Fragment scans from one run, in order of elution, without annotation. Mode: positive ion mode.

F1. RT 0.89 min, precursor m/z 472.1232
```
56.050 <30%>;
57.067 <14%>;
58.063 <46%>;
84.042 <15%>;
118.977 <46%>;
121.973 <25%>;
146.974 <19%>;
162.999 <19%>;
174.969 <24%>;
177.001 <14%>;
178.003 <24%>;
178.989 <28%>;
215.019 <14%>;
218.030 <13%>;
227.023 <40%>;
235.057 <19%>;
240.018 <64%>;
241.004 <100%>;
245.045 <16%>;
254.049 <19%>;
255.013 <14%>;
268.024 <23%>;
280.051 <20%>;
294.008 <14%>;
296.009 <20%>;
299.052 <15%>;
312.032 <19%>;
321.038 <13%>
```

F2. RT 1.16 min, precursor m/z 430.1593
```
53.033 <9%>;
55.010 <11%>;
56.043 <21%>;
57.025 <14%>;
58.058 <18%>;
81.023 <25%>;
84.034 <5%>;
86.049 <5%>;
107.000 <7%>;
108.002 <5%>;
109.017 <22%>;
137.008 <100%>;
138.012 <5%>
```

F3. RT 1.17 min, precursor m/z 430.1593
```
53.032 <14%>;
55.013 <18%>;
56.044 <11%>;
57.026 <8%>;
58.057 <20%>;
68.043 <4%>;
81.025 <47%>;
82.043 <10%>;
84.033 <20%>;
85.064 <6%>;
107.002 <13%>;
109.018 <30%>;
120.028 <4%>;
136.025 <8%>;
137.007 <100%>;
138.011 <10%>;
143.058 <6%>;
264.110 <4%>
```

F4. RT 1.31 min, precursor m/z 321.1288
```
51.943 <11%>;
55.058 <35%>;
56.967 <47%>;
57.073 <15%>;
72.941 <60%>;
79.060 <24%>;
80.946 <30%>;
83.960 <100%>;
84.972 <12%>;
89.047 <15%>;
96.943 <45%>;
98.974 <37%>;
104.967 <37%>;
106.965 <22%>;
116.015 <46%>;
117.956 <33%>;
131.054 <13%>;
137.051 <43%>;
179.097 <35%>;
180.085 <72%>;
204.092 <32%>;
205.101 <16%>
```

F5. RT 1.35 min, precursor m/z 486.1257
```
115.073 <37%>;
146.958 <22%>;
174.954 <100%>;
198.065 <30%>;
198.961 <31%>;
224.032 <12%>;
231.009 <25%>;
235.061 <15%>;
258.015 <27%>;
288.031 <60%>;
291.929 <5%>;
354.071 <27%>
```

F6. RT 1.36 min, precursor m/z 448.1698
```
53.032 <6%>;
56.043 <8%>;
58.059 <6%>;
74.052 <16%>;
81.024 <15%>;
109.016 <10%>;
137.009 <100%>;
138.013 <8%>
```

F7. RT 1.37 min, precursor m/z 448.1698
```
56.045 <9%>;
74.054 <15%>;
81.027 <22%>;
107.003 <8%>;
109.018 <10%>;
137.012 <100%>;
138.016 <6%>
```

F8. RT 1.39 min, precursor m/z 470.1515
```
77.034 <28%>;
85.064 <100%>;
96.064 <48%>;
97.058 <89%>;
117.038 <10%>;
118.050 <15%>;
130.050 <21%>;
154.079 <33%>;
173.961 <36%>;
185.990 <28%>;
196.077 <40%>;
198.096 <51%>;
198.965 <59%>;
215.008 <26%>;
215.040 <87%>;
240.977 <25%>;
246.065 <16%>;
248.055 <64%>;
267.984 <18%>;
270.001 <28%>;
296.959 <29%>;
337.027 <17%>
```

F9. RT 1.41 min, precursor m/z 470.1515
```
57.027 <20%>;
58.057 <18%>;
59.045 <22%>;
80.038 <29%>;
84.031 <22%>;
87.051 <30%>;
89.048 <28%>;
98.964 <13%>;
102.991 <50%>;
106.055 <19%>;
120.958 <21%>;
122.995 <26%>;
136.991 <49%>;
137.855 <13%>;
149.009 <19%>;
156.979 <14%>;
186.977 <9%>;
195.027 <13%>;
216.022 <11%>;
217.025 <12%>;
227.133 <21%>;
235.087 <10%>;
258.073 <46%>;
273.049 <24%>;
279.057 <28%>;
297.008 <100%>;
323.023 <9%>;
350.006 <20%>
```

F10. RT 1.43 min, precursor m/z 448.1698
```
56.042 <10%>;
58.058 <10%>;
74.051 <24%>;
75.056 <4%>;
81.024 <15%>;
86.049 <4%>;
109.016 <13%>;
137.007 <100%>;
138.012 <8%>
```

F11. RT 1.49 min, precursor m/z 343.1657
```
53.033 <8%>;
55.047 <100%>;
56.050 <16%>;
57.025 <4%>;
57.063 <6%>;
58.066 <7%>;
67.048 <5%>;
72.038 <5%>;
73.036 <5%>;
83.040 <39%>;
85.056 <7%>
```

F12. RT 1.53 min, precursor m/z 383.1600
```
51.016 <48%>;
55.047 <62%>;
65.031 <28%>;
67.046 <38%>;
72.071 <24%>;
77.026 <48%>;
86.049 <31%>;
98.051 <37%>;
104.986 <26%>;
106.015 <38%>;
106.995 <45%>;
115.042 <92%>;
118.029 <35%>;
118.996 <75%>;
119.019 <25%>;
127.037 <100%>;
133.033 <21%>;
141.051 <35%>;
155.035 <47%>;
157.042 <23%>;
161.058 <37%>;
183.026 <29%>;
193.055 <24%>;
200.052 <26%>;
204.055 <22%>;
221.044 <21%>;
224.021 <34%>;
353.148 <31%>
```

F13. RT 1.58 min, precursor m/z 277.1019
```
53.034 <21%>;
55.014 <10%>;
55.050 <20%>;
56.960 <12%>;
63.017 <10%>;
66.029 <11%>;
69.062 <16%>;
70.058 <13%>;
77.034 <100%>;
79.049 <27%>;
89.036 <19%>;
91.048 <21%>;
103.054 <10%>;
104.059 <12%>;
111.047 <22%>;
118.059 <12%>;
120.013 <36%>;
146.065 <26%>;
151.051 <7%>;
160.964 <11%>;
165.063 <11%>
```

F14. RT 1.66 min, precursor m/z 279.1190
```
51.016 <49%>;
68.993 <12%>;
79.041 <14%>;
89.028 <100%>;
94.065 <24%>;
129.052 <44%>;
161.066 <29%>;
206.060 <14%>
```

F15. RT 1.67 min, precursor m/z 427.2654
```
53.031 <38%>;
55.011 <15%>;
55.049 <28%>;
57.025 <15%>;
58.058 <33%>;
66.981 <15%>;
67.048 <14%>;
69.062 <13%>;
81.025 <19%>;
81.059 <21%>;
83.039 <17%>;
105.058 <15%>;
106.058 <14%>;
109.020 <26%>;
125.851 <23%>;
132.070 <15%>;
135.074 <12%>;
136.020 <51%>;
137.010 <100%>;
148.033 <20%>;
149.007 <13%>;
156.065 <12%>;
169.080 <12%>;
178.052 <15%>;
181.041 <15%>;
211.094 <14%>;
304.206 <12%>;
329.176 <14%>
```

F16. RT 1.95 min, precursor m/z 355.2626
```
53.018 <19%>;
55.032 <83%>;
59.026 <13%>;
67.026 <37%>;
77.007 <41%>;
79.020 <60%>;
81.035 <51%>;
83.048 <16%>;
91.016 <100%>;
93.031 <30%>;
95.046 <25%>;
105.026 <76%>;
106.033 <27%>;
107.039 <27%>;
115.004 <44%>;
117.023 <21%>;
119.037 <29%>;
128.006 <13%>;
129.014 <16%>;
130.026 <17%>;
131.030 <42%>;
132.034 <15%>;
141.009 <16%>;
142.021 <13%>;
143.027 <17%>;
145.041 <13%>;
155.016 <16%>;
157.033 <26%>
```

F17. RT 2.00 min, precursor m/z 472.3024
```
57.040 <47%>;
72.056 <100%>;
79.032 <10%>;
81.048 <12%>;
86.075 <75%>;
87.075 <26%>;
95.059 <27%>;
107.066 <4%>;
110.040 <17%>;
131.042 <15%>;
195.127 <32%>;
306.217 <11%>;
372.289 <4%>;
386.321 <22%>;
393.375 <9%>
```

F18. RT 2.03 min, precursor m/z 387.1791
```
51.018 <7%>;
77.029 <63%>;
78.032 <6%>;
79.046 <46%>;
91.043 <8%>;
103.043 <23%>;
105.059 <100%>;
106.062 <13%>
```

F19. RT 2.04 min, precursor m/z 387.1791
```
51.017 <4%>;
77.030 <33%>;
79.045 <32%>;
88.012 <8%>;
91.042 <5%>;
103.043 <19%>;
105.058 <100%>;
106.061 <10%>
```

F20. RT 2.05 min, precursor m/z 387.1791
```
77.029 <47%>;
79.045 <39%>;
88.010 <7%>;
91.043 <7%>;
103.043 <19%>;
104.048 <5%>;
105.057 <100%>;
106.061 <7%>
```

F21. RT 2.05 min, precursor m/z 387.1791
```
72.989 <5%>;
77.030 <40%>;
79.045 <49%>;
88.010 <15%>;
91.044 <7%>;
103.043 <24%>;
105.059 <100%>
```

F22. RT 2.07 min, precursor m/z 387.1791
```
51.031 <5%>;
77.052 <45%>;
78.056 <7%>;
79.068 <42%>;
80.070 <9%>;
91.069 <6%>;
103.071 <24%>;
105.088 <100%>;
106.089 <7%>
```

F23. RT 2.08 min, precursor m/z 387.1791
```
51.030 <5%>;
77.052 <37%>;
78.057 <5%>;
79.068 <44%>;
91.068 <6%>;
103.072 <24%>;
105.089 <100%>;
106.093 <4%>
```

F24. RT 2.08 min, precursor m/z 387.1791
```
77.051 <48%>;
79.067 <53%>;
91.069 <8%>;
103.071 <21%>;
105.088 <100%>;
106.091 <6%>
```

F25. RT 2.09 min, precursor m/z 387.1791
```
77.052 <51%>;
78.054 <6%>;
79.067 <48%>;
80.071 <5%>;
91.070 <8%>;
103.072 <21%>;
105.088 <100%>;
106.091 <9%>
```

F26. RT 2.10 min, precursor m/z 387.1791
```
77.052 <41%>;
78.053 <5%>;
79.068 <49%>;
91.071 <7%>;
103.072 <15%>;
105.087 <100%>;
106.091 <11%>
```

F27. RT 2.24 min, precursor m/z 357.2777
```
51.003 <6%>;
53.016 <12%>;
54.995 <11%>;
55.031 <100%>;
56.034 <6%>;
65.010 <14%>;
67.027 <85%>;
69.039 <8%>;
77.007 <52%>;
78.007 <6%>;
79.022 <55%>;
80.027 <13%>;
81.036 <44%>;
91.016 <63%>;
92.023 <10%>;
93.032 <59%>;
95.046 <18%>;
103.012 <7%>;
105.026 <65%>;
107.042 <26%>;
108.040 <7%>;
109.054 <8%>;
116.017 <6%>;
117.023 <9%>;
119.039 <16%>;
131.029 <7%>;
132.031 <6%>;
143.023 <15%>
```

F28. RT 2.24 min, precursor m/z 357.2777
```
51.003 <7%>;
55.032 <100%>;
59.024 <7%>;
65.013 <6%>;
67.027 <80%>;
69.042 <11%>;
77.007 <42%>;
79.022 <57%>;
80.025 <6%>;
81.038 <25%>;
83.046 <9%>;
91.016 <62%>;
93.032 <43%>;
94.040 <5%>;
95.046 <10%>;
103.011 <7%>;
105.026 <66%>;
106.035 <5%>;
107.042 <15%>;
109.057 <7%>;
115.008 <11%>;
117.021 <9%>;
119.038 <23%>;
129.017 <8%>;
130.026 <7%>;
133.050 <6%>;
143.026 <14%>;
145.040 <6%>
```

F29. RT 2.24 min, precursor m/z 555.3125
```
55.031 <61%>;
57.047 <100%>;
70.038 <44%>;
71.020 <8%>;
71.056 <6%>;
75.017 <6%>;
83.052 <15%>;
88.042 <33%>;
95.049 <9%>;
97.059 <18%>;
102.046 <10%>;
103.053 <7%>;
106.040 <9%>;
136.004 <6%>;
149.032 <12%>;
174.057 <6%>;
270.159 <8%>;
298.181 <11%>;
356.988 <5%>
```

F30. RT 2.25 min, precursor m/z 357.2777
```
53.016 <16%>;
55.031 <62%>;
56.031 <4%>;
59.022 <7%>;
65.012 <14%>;
67.027 <85%>;
69.041 <11%>;
77.006 <46%>;
78.013 <5%>;
79.021 <54%>;
81.035 <47%>;
85.028 <8%>;
91.017 <100%>;
92.019 <9%>;
93.032 <37%>;
94.034 <7%>;
95.046 <28%>;
105.027 <53%>;
106.030 <15%>;
107.041 <23%>;
108.043 <6%>;
115.004 <5%>;
119.035 <32%>;
121.048 <6%>;
130.020 <7%>;
131.031 <11%>;
133.046 <9%>;
143.026 <11%>
```

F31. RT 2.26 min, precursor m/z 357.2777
```
53.016 <10%>;
55.032 <76%>;
67.027 <100%>;
69.042 <5%>;
71.017 <4%>;
77.008 <26%>;
79.022 <59%>;
81.037 <55%>;
91.019 <73%>;
92.019 <11%>;
93.032 <38%>;
95.046 <26%>;
96.052 <4%>;
105.027 <49%>;
106.032 <5%>;
106.972 <4%>;
107.042 <17%>;
108.041 <6%>;
117.022 <8%>;
119.036 <20%>;
130.023 <7%>;
131.028 <8%>;
132.033 <7%>;
142.013 <6%>;
143.022 <7%>;
156.034 <5%>;
171.044 <6%>;
182.025 <4%>
```

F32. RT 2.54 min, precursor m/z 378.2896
```
55.053 <37%>;
58.072 <8%>;
65.037 <5%>;
80.049 <7%>;
81.055 <10%>;
92.049 <14%>;
93.056 <20%>;
107.059 <38%>;
108.066 <6%>;
115.054 <5%>;
117.043 <6%>;
119.060 <9%>;
129.054 <5%>;
167.071 <100%>;
168.079 <47%>;
169.082 <9%>;
183.090 <12%>;
184.097 <62%>;
185.102 <11%>;
195.088 <10%>;
211.108 <5%>
```

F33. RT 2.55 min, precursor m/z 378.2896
```
55.053 <45%>;
56.056 <9%>;
78.045 <4%>;
80.046 <4%>;
81.054 <12%>;
82.070 <4%>;
83.083 <4%>;
92.049 <20%>;
93.057 <21%>;
94.061 <9%>;
107.060 <41%>;
108.066 <6%>;
117.045 <5%>;
118.054 <5%>;
119.058 <16%>;
144.076 <4%>;
166.067 <13%>;
167.071 <100%>;
168.078 <36%>;
169.087 <12%>;
182.082 <5%>;
183.090 <13%>;
184.098 <64%>;
185.104 <13%>;
195.087 <19%>;
212.111 <6%>
```

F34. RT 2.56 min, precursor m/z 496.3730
```
55.027 <34%>;
55.063 <37%>;
57.041 <5%>;
57.079 <18%>;
69.081 <47%>;
70.082 <9%>;
71.097 <9%>;
81.083 <13%>;
83.099 <10%>;
86.110 <100%>;
87.113 <8%>;
93.083 <7%>;
95.101 <7%>;
97.077 <5%>;
158.146 <4%>
```

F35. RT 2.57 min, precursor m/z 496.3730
```
55.026 <46%>;
55.063 <72%>;
56.030 <12%>;
56.065 <11%>;
57.030 <11%>;
57.045 <4%>;
57.079 <42%>;
60.052 <4%>;
67.067 <9%>;
69.081 <45%>;
71.059 <10%>;
71.098 <12%>;
72.090 <7%>;
81.084 <7%>;
83.064 <7%>;
83.099 <13%>;
84.092 <7%>;
86.109 <100%>;
87.112 <20%>;
88.090 <15%>;
97.121 <7%>;
98.120 <11%>;
102.106 <10%>;
112.133 <8%>;
121.064 <5%>;
172.023 <10%>;
249.106 <4%>;
353.253 <5%>
```

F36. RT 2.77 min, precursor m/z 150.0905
```
50.008 <25%>;
51.017 <100%>;
52.022 <24%>;
53.032 <31%>;
62.008 <7%>;
63.016 <45%>;
64.019 <16%>;
65.031 <18%>;
75.016 <21%>;
77.030 <77%>;
78.039 <28%>;
79.040 <11%>;
89.028 <38%>;
90.042 <7%>;
91.042 <5%>;
98.006 <5%>;
117.041 <5%>
```

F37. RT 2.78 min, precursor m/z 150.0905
```
50.010 <44%>;
51.017 <100%>;
52.011 <19%>;
52.024 <41%>;
53.031 <6%>;
55.047 <20%>;
63.015 <77%>;
64.023 <38%>;
65.028 <21%>;
66.039 <16%>;
75.006 <7%>;
75.922 <12%>;
77.030 <37%>;
78.037 <39%>;
89.030 <13%>;
90.034 <36%>;
91.048 <14%>;
117.043 <10%>
```

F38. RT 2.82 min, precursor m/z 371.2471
```
157.088 <15%>;
158.094 <4%>;
182.093 <6%>;
184.111 <18%>;
325.167 <9%>;
339.184 <100%>;
340.190 <30%>
```

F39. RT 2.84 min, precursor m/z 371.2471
```
157.084 <20%>;
158.091 <12%>;
165.070 <4%>;
182.094 <14%>;
184.108 <24%>;
198.122 <10%>;
325.163 <12%>;
339.184 <100%>;
340.184 <19%>;
341.188 <9%>;
355.212 <4%>
```

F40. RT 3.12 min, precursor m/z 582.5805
```
55.065 <13%>;
57.080 <100%>;
58.078 <8%>;
67.065 <4%>;
68.066 <4%>;
69.082 <9%>;
70.077 <62%>;
71.079 <7%>;
71.098 <34%>;
81.085 <5%>;
85.115 <10%>;
87.058 <7%>;
88.090 <61%>;
95.105 <5%>;
102.109 <7%>;
106.103 <4%>;
110.097 <4%>;
311.355 <7%>;
312.347 <4%>
```

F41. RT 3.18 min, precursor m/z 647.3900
```
51.022 <5%>;
57.069 <100%>;
58.072 <19%>;
69.032 <55%>;
70.062 <34%>;
91.054 <4%>;
94.025 <45%>;
94.075 <12%>;
106.072 <27%>;
119.046 <22%>;
130.076 <14%>;
147.116 <61%>;
153.077 <16%>;
159.019 <26%>;
172.083 <16%>;
220.138 <32%>;
234.160 <16%>;
235.052 <28%>;
236.056 <16%>;
291.104 <26%>;
427.201 <7%>;
464.165 <5%>;
509.327 <13%>;
563.430 <10%>
```

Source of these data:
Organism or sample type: Antarctic bacteria
Instrument: Agilent QTOF
Study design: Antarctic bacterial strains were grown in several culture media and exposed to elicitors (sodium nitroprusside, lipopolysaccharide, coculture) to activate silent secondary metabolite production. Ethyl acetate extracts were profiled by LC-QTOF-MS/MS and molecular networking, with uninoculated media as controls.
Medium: CGA
Treatment: lipopolysaccharide (LPS)
Dataset: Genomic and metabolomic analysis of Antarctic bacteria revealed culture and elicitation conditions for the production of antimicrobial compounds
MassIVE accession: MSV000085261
